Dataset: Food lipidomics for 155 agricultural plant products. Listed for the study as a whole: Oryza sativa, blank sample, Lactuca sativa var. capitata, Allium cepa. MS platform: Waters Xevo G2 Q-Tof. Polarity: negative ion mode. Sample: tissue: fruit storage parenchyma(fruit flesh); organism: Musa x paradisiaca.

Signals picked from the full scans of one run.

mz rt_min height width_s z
144.9238 5.04 3.0e2 2 -
891.6694 5.04 3.0e2 3 -
854.5965 5.05 4.5e2 2 -
864.6347 5.05 4.9e2 4 -
953.5363 5.05 2.2e2 3 -
672.4837 5.05 6.7e2 2 -
111.0118 5.05 4.2e2 2 -
855.6026 5.05 4.0e2 3 -
803.5683 5.05 2.4e2 5 -
255.8245 5.05 2.0e2 2 -
875.6852 5.06 4.1e2 2 -
142.8806 5.06 3.9e2 2 -
696.4739 5.06 4.1e2 2 -
828.6623 5.07 3.4e2 1 -
697.4923 5.08 5.4e2 4 -
800.5358 5.08 2.6e2 4 -
135.0400 5.08 2.0e2 2 -
199.8034 5.08 6.8e2 2 -
320.7139 5.08 5.3e2 2 -
670.4538 5.08 3.4e2 4 -
257.8163 5.08 2.1e2 3 -
299.2036 5.08 6.5e2 3 -
802.5661 5.08 6.3e2 3 -
136.0514 5.08 3.1e2 4 -
830.5812 5.09 4.8e2 3 -
148.0490 5.09 2.6e2 5 -
791.6398 5.10 2.6e2 1 -
127.0509 5.10 2.4e2 2 -
861.6500 5.10 7.1e2 5 -
109.0413 5.11 7.3e2 4 -
657.5867 5.11 7.0e2 3 -
136.0471 5.11 2.9e2 2 -
800.5653 5.11 5.4e2 2 -
790.6395 5.11 3.0e2 4 -
699.5084 5.11 2.5e2 3 -
845.6600 5.12 5.1e2 3 -
159.9718 5.12 4.8e2 2 -
658.5864 5.12 3.7e2 2 -
725.4267 5.12 3.2e2 3 -
672.4737 5.12 5.7e2 2 -
123.0570 5.12 2.4e2 3 -
771.5670 5.13 5.5e2 3 -
133.0122 5.13 3.1e2 3 -
107.0229 5.13 2.7e2 4 -
858.6092 5.13 2.6e2 4 -
674.5796 5.13 5.1e2 3 -
654.5686 5.13 2.4e2 2 -
673.4891 5.13 5.7e2 2 -
159.9770 5.14 2.4e2 3 -
802.5572 5.14 5.9e2 1 -
219.8436 5.14 5.5e2 2 -
299.2000 5.14 4.8e2 3 -
844.6547 5.14 4.3e2 3 -
160.8412 5.15 3.4e2 3 -
757.4399 5.15 3.0e2 1 -
200.8592 5.15 2.4e2 2 -
320.7160 5.16 6.7e2 2 -
121.0383 5.16 2.6e2 5 -
803.5699 5.16 2.6e2 2 -
896.6243 5.16 2.4e2 2 -
869.6202 5.16 5.4e2 3 -
144.9253 5.16 2.6e2 2 -
255.8186 5.16 5.1e2 2 -
600.5319 5.17 4.9e2 2 -
725.4173 5.17 3.7e2 2 -
136.0458 5.17 2.3e2 2 -
187.9412 5.18 2.4e2 2 -
769.4344 5.18 2.0e2 3 -
858.6195 5.19 5.3e2 5 -
601.5349 5.19 3.7e2 3 -
674.5805 5.19 3.7e2 2 -
800.5477 5.19 2.8e2 4 -
221.8468 5.19 2.6e2 2 -
162.8373 5.19 2.0e2 4 -
669.4468 5.19 7.3e2 6 -
972.6972 5.19 3.9e2 2 -
120.0551 5.19 3.4e2 4 -
696.4694 5.20 5.2e2 2 -
693.4486 5.20 5.1e2 4 -
107.0212 5.20 3.0e2 2 -
257.8188 5.20 4.3e2 3 -
106.0400 5.21 2.6e2 3 -
803.5592 5.21 2.6e2 1 -
973.6988 5.21 3.6e2 2 1
299.1994 5.21 4.1e2 4 -
142.8818 5.21 3.9e2 2 -
874.6447 5.21 2.0e2 2 -
843.5949 5.21 1.9e2 6 -
802.5547 5.22 4.9e2 2 -
299.2051 5.22 3.4e2 3 -
122.0334 5.22 2.6e2 3 -
695.4697 5.22 5.5e2 4 -
672.4773 5.22 5.2e2 8 -
972.7027 5.22 4.9e2 2 -
322.7143 5.22 4.9e2 6 -
195.8115 5.23 6.8e2 2 -
134.0359 5.23 3.1e2 2 -
999.7326 5.24 4.8e2 4 1
199.8065 5.24 4.6e2 4 -
828.5758 5.24 2.8e2 2 -
200.8584 5.24 3.4e2 3 -
857.6119 5.25 3.8e2 2 -
854.5793 5.25 2.4e2 2 -
927.6913 5.25 3.2e2 2 -
136.0521 5.26 3.1e2 2 -
106.0420 5.26 2.9e2 3 -
1023.5420 5.26 2.8e2 2 -
942.6369 5.26 2.1e2 2 -
802.5657 5.27 4.8e2 2 -
221.8472 5.27 2.7e2 4 -
932.7126 5.27 2.1e2 3 -
956.6877 5.28 5.5e2 2 -
932.6649 5.28 2.9e2 2 -
670.4560 5.28 2.7e2 3 -
698.4794 5.28 2.1e2 4 -
945.6000 5.28 5.6e2 2 -
725.4267 5.28 4.6e2 2 -
159.9779 5.28 4.6e2 3 -
1024.5290 5.28 3.2e2 3 -
856.6076 5.29 7.0e2 5 -
844.6830 5.29 5.1e2 3 -
800.5516 5.29 3.7e2 2 -
961.6082 5.29 2.1e2 4 -
842.5968 5.30 6.9e2 1 -
941.6465 5.30 6.5e2 4 -
299.2018 5.30 5.0e2 3 -
784.5856 5.30 3.0e2 5 -
928.6902 5.30 2.6e2 4 -
927.6891 5.30 2.5e2 3 -
930.6886 5.30 2.1e2 2 -
957.6695 5.30 4.2e2 2 -
946.6311 5.31 4.2e2 1 -
1020.5190 5.31 3.0e2 2 -
199.8082 5.31 2.9e2 1 -
322.7109 5.31 2.5e2 2 -
798.5786 5.31 2.3e2 3 -
928.7131 5.31 2.6e2 3 -
894.5663 5.31 2.1e2 1 -
1045.7103 5.31 6.1e2 3 -
800.5334 5.31 3.6e2 1 -
803.5783 5.32 6.2e2 2 -
805.6395 5.32 4.1e2 1 -
199.8043 5.32 3.8e2 1 -
148.0485 5.32 3.2e2 2 -
858.6301 5.32 3.0e2 2 -
845.6078 5.32 2.8e2 1 -
870.6196 5.32 4.4e2 1 -
136.0512 5.32 2.8e2 3 -
255.8194 5.32 2.5e2 2 -
159.9753 5.33 3.4e2 2 -
123.0582 5.33 2.4e2 1 -
182.8354 5.33 2.5e2 3 -
1022.5370 5.33 2.1e2 2 -
698.4823 5.34 2.8e2 2 1
856.6221 5.34 5.0e2 5 -
1035.6841 5.34 2.9e2 3 -
1062.6879 5.34 2.8e2 4 -
805.6588 5.35 3.9e2 2 -
857.6109 5.35 2.5e2 3 -
195.8106 5.35 7.3e2 10 -
858.6474 5.35 5.3e2 1 -
673.4817 5.36 5.8e2 7 -
669.4551 5.36 5.3e2 1 -
700.6152 5.36 5.7e2 2 -
718.6002 5.36 4.6e2 2 -
690.5888 5.36 3.1e2 1 -
199.8055 5.36 2.7e2 5 -
802.5599 5.37 3.4e2 3 -
101.9338 5.37 3.2e2 2 -
146.9666 5.37 2.9e2 4 -
133.0169 5.37 2.3e2 2 -
804.6506 5.37 6.2e2 3 -
142.8830 5.37 4.4e2 2 -
148.0536 5.37 2.3e2 2 -
255.8189 5.37 2.1e2 2 -
717.5920 5.37 4.1e2 3 -
784.5976 5.37 2.3e2 2 -
134.8940 5.37 2.2e2 5 -
815.5888 5.38 2.6e2 2 1
734.4639 5.38 6.0e2 2 -
219.8438 5.38 4.5e2 4 -
162.8386 5.38 2.2e2 2 -
844.6028 5.39 4.9e2 3 -
690.5751 5.39 4.5e2 2 1
701.6086 5.39 3.3e2 2 -
669.4492 5.39 6.0e2 3 -
869.6082 5.39 4.9e2 4 -
672.4773 5.39 6.0e2 6 -
699.4983 5.39 4.3e2 2 -
324.7144 5.39 3.2e2 2 -
137.0072 5.40 5.1e2 2 -
107.0240 5.40 3.0e2 2 -
800.5409 5.40 2.7e2 2 -
842.5855 5.40 4.2e2 2 -
844.6165 5.41 4.7e2 3 -
322.7187 5.41 4.1e2 6 -
784.5797 5.41 2.7e2 3 -
868.6152 5.42 7.2e2 2 -
802.5725 5.42 2.3e2 4 -
187.9437 5.42 2.0e2 3 -
804.6380 5.42 3.5e2 1 -
219.8445 5.43 5.4e2 2 -
756.4426 5.43 4.1e2 2 -
197.8061 5.44 7.3e2 10 -
975.7320 5.44 6.1e2 5 -
257.8163 5.44 5.1e2 2 -
984.6425 5.44 4.9e2 2 -
856.6142 5.44 4.0e2 2 -
1024.5339 5.44 2.2e2 2 -
669.4522 5.44 7.1e2 3 -
796.5938 5.44 5.0e2 2 -
986.6489 5.44 3.4e2 2 -
718.9149 5.44 2.8e2 3 -
133.0110 5.44 2.7e2 2 -
146.0352 5.44 2.4e2 3 -
938.6662 5.44 2.3e2 2 -
825.6770 5.44 2.0e2 3 -
880.6653 5.45 5.5e2 3 -
824.6596 5.45 4.1e2 4 -
884.6466 5.45 2.9e2 2 -
299.2017 5.45 5.0e2 3 -
200.8566 5.45 3.8e2 1 -
485.2863 5.45 3.6e2 2 -
221.8431 5.45 3.4e2 2 -
137.0311 5.45 2.6e2 2 -
101.9328 5.45 2.4e2 3 -
890.6979 5.46 6.3e2 3 -
862.6434 5.46 6.1e2 3 -
159.9725 5.46 2.8e2 3 -
844.6874 5.46 2.6e2 4 -
144.9261 5.46 2.1e2 3 -
430.6320 5.47 2.5e2 4 -
845.6848 5.47 2.5e2 2 -
698.4863 5.47 7.2e2 2 -
144.0570 5.47 2.5e2 2 -
891.6844 5.47 4.6e2 2 -
862.6270 5.47 4.3e2 2 -
696.4760 5.47 3.2e2 4 -
842.5814 5.48 2.7e2 2 -
121.0421 5.48 2.2e2 3 -
908.7034 5.48 3.7e2 2 -
909.6894 5.48 2.6e2 2 -
123.0537 5.48 2.2e2 4 -
699.4893 5.49 2.8e2 2 -
322.7107 5.49 4.9e2 3 -
672.4732 5.49 3.5e2 2 -
802.5560 5.49 3.3e2 3 -
159.9794 5.49 3.3e2 2 -
255.8244 5.49 2.2e2 1 -
867.6325 5.50 6.0e2 4 -
670.4627 5.50 3.5e2 2 -
922.6715 5.50 2.8e2 2 -
1000.7449 5.50 4.8e2 5 -
955.6474 5.50 3.8e2 2 1
672.4633 5.51 4.7e2 3 -
921.7029 5.51 3.8e2 2 -
1036.5349 5.51 3.5e2 2 -
257.8175 5.51 6.2e2 3 -
199.8088 5.51 4.5e2 2 -
1071.7139 5.51 3.3e2 1 -
106.0420 5.51 3.2e2 4 -
134.0362 5.51 3.2e2 1 -
1073.7200 5.51 2.5e2 3 -
811.6152 5.52 6.3e2 4 -
869.6079 5.52 4.8e2 2 -
942.7191 5.52 3.1e2 3 -
133.0122 5.52 2.6e2 4 -
795.5831 5.52 2.1e2 1 -
954.6502 5.52 7.2e2 2 -
1072.7402 5.52 6.4e2 2 -
1001.7299 5.52 3.3e2 3 -
670.4555 5.52 2.4e2 1 -
970.6792 5.53 3.5e2 4 -
941.7090 5.53 4.9e2 3 -
1089.7305 5.53 2.7e2 1 -
950.6200 5.53 2.4e2 3 -
130.0418 5.53 2.4e2 1 -
669.4486 5.53 6.9e2 2 -
858.6214 5.53 5.5e2 1 -
880.6500 5.53 3.6e2 1 -
904.6955 5.54 5.2e2 1 1
1027.7173 5.54 2.5e2 2 -
121.0406 5.54 3.3e2 1 -
124.0509 5.55 2.4e2 1 -
191.0156 5.55 2.9e2 4 -
896.6678 5.56 4.6e2 2 1
123.0572 5.56 4.1e2 1 -
122.0327 5.56 2.5e2 3 -
1016.6597 5.56 6.7e2 2 -
322.7143 5.56 4.8e2 4 -
867.6493 5.56 2.8e2 3 -
1059.7157 5.57 4.6e2 3 -
148.0497 5.57 3.7e2 2 -
144.0563 5.57 2.0e2 4 -
669.4614 5.57 5.5e2 4 -
862.6606 5.57 3.2e2 2 1
1060.7475 5.57 2.8e2 3 -
107.0232 5.57 2.3e2 2 -
1005.7334 5.57 2.2e2 2 -
810.5826 5.58 6.3e2 3 -
802.5598 5.58 3.7e2 2 -
255.8195 5.58 3.5e2 2 -
144.8768 5.58 3.3e2 2 -
924.6384 5.58 2.2e2 2 -
672.4655 5.59 6.2e2 3 -
159.9749 5.59 3.9e2 4 -
320.7172 5.59 3.6e2 3 -
845.5990 5.59 2.6e2 2 -
890.6880 5.59 6.0e2 2 -
144.8834 5.59 4.7e2 8 -
800.5632 5.60 4.8e2 2 -
894.6818 5.60 2.8e2 2 -
986.6561 5.60 3.4e2 3 -
874.7049 5.60 2.4e2 2 -
107.0244 5.60 4.6e2 2 -
123.0554 5.60 2.1e2 2 -
675.5816 5.60 2.1e2 2 -
673.4880 5.61 5.9e2 3 -
685.6264 5.61 4.3e2 3 1
199.8045 5.61 3.5e2 2 -
146.9671 5.61 2.3e2 4 -
676.5955 5.61 5.9e2 1 -
101.9336 5.61 3.0e2 2 -
136.0527 5.61 2.2e2 3 -
162.8388 5.61 2.0e2 2 -
182.8336 5.62 2.2e2 2 -
142.8817 5.62 4.8e2 3 -
884.6305 5.62 4.2e2 4 -
221.8419 5.62 4.1e2 5 -
868.6212 5.62 4.0e2 3 -
670.4509 5.62 3.4e2 2 -
704.5983 5.62 2.4e2 4 -
702.6068 5.62 4.6e2 3 -
731.6081 5.62 2.5e2 2 -
858.6203 5.63 3.5e2 1 -
714.6268 5.63 3.1e2 2 -
320.7205 5.63 3.7e2 3 -
677.5918 5.63 2.1e2 2 -
255.8196 5.63 2.0e2 2 -
674.5865 5.64 6.2e2 4 -
830.6164 5.64 5.1e2 1 -
322.7125 5.64 4.1e2 2 -
669.4471 5.64 6.6e2 3 -
672.4748 5.64 5.6e2 2 -
676.5815 5.64 2.5e2 2 -
856.6376 5.64 2.2e2 4 -
638.5988 5.65 5.6e2 4 -
627.5544 5.65 5.3e2 3 -
697.4796 5.65 5.2e2 7 -
133.0146 5.65 4.2e2 2 -
195.8078 5.65 6.2e2 4 -
144.8798 5.65 4.5e2 2 -
1054.7269 5.65 4.4e2 3 -
150.0622 5.65 4.3e2 1 -
950.7455 5.65 2.0e2 2 -
675.5884 5.66 4.2e2 3 -
799.6027 5.66 4.0e2 2 -
121.0406 5.66 2.4e2 5 -
786.6075 5.66 2.3e2 2 -
698.4791 5.66 2.0e2 2 -
873.6267 5.67 7.2e2 5 -
684.6089 5.67 5.7e2 2 -
159.9764 5.67 3.3e2 3 -
106.0398 5.67 3.2e2 2 -
122.0317 5.67 6.5e2 1 -
318.7155 5.67 1.9e2 3 -
886.6762 5.68 4.6e2 3 -
856.5992 5.68 4.0e2 3 -
199.8025 5.68 7.1e2 2 -
876.6554 5.68 5.8e2 3 1
255.8220 5.68 2.9e2 1 -
157.0514 5.68 2.1e2 3 -
144.8806 5.68 4.8e2 4 -
877.6711 5.68 2.1e2 2 -
669.4442 5.69 4.5e2 3 -
905.7059 5.69 2.1e2 3 -
895.6736 5.69 3.8e2 2 -
107.0257 5.69 3.7e2 1 -
699.5032 5.70 3.7e2 3 -
904.7108 5.70 3.2e2 3 -
134.0337 5.70 2.7e2 2 -
846.6037 5.70 2.0e2 3 -
197.8066 5.70 7.1e2 5 -
886.6523 5.71 5.5e2 2 -
322.7156 5.71 4.6e2 3 -
133.0131 5.71 4.1e2 3 -
879.6481 5.71 3.8e2 4 -
123.0544 5.71 2.0e2 2 -
833.6070 5.72 2.6e2 3 -
1019.7118 5.72 1.9e2 2 -
669.4550 5.72 4.8e2 5 1
219.8467 5.72 4.2e2 4 -
674.4877 5.72 2.7e2 2 -
1079.7433 5.72 2.6e2 4 -
200.8568 5.72 2.0e2 1 -
322.7227 5.73 3.3e2 2 -
858.6246 5.73 2.8e2 2 -
187.9421 5.73 3.3e2 1 -
1032.6862 5.73 2.7e2 1 -
869.6264 5.73 2.4e2 5 -
